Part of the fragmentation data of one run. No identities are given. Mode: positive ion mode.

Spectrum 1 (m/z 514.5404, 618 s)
**above 60% of base peak** 311.300	287.103	283.265	206.110	177.023	174.990

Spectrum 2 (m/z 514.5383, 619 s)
**above 60% of base peak** 256.265	226.959	175.035
**25-60%** 311.056	283.270

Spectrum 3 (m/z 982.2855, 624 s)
**above 60% of base peak** 355.067	299.062	239.096
**25-60%** 430.090	429.088	359.030	356.069	300.058	225.046	167.059

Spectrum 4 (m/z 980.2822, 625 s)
**above 60% of base peak** 355.070	299.061	239.095
**25-60%** 429.086	359.029	225.042	167.057
**5-25%** 415.038	300.059	240.096

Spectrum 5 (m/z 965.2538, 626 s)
**above 60% of base peak** 359.027	299.061	239.095
**25-60%** 355.069	225.044	167.057
**5-25%** 429.089	415.030	300.069	226.046

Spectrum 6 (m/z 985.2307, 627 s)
**above 60% of base peak** 985.232
**25-60%** 299.060	239.095
**5-25%** 429.084	359.027	356.071	355.068	301.059	300.061	167.057

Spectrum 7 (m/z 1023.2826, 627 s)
**above 60% of base peak** 299.060	239.095
**25-60%** 429.071	359.026	355.065	225.042	167.060
**5-25%** 430.085	356.066	300.060

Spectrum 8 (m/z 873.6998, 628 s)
**above 60% of base peak** 873.691
**5-25%** 809.646	808.590	807.670	806.629	544.461	226.950
**below 5%** 816.594	604.541	158.967

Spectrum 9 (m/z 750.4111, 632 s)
**above 60% of base peak** 709.387	616.559
**25-60%** 711.379	710.385
**5-25%** 750.414	712.388	711.245	709.230	617.554	616.462

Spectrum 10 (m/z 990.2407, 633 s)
**above 60% of base peak** 988.238	987.236
**25-60%** 986.236
**5-25%** 990.237
**below 5%** 987.021	986.047	985.241

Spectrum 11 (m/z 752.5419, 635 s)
**above 60% of base peak** 616.563
**25-60%** 617.567
**5-25%** 712.360	711.385	710.386	710.324	709.375	618.572

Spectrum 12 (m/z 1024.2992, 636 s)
**above 60% of base peak** 299.061	239.097
**25-60%** 429.091	415.035	359.027	355.072	300.065	225.047	167.057
**5-25%** 240.101

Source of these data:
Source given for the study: animalia
Acquired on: maXis
Preparation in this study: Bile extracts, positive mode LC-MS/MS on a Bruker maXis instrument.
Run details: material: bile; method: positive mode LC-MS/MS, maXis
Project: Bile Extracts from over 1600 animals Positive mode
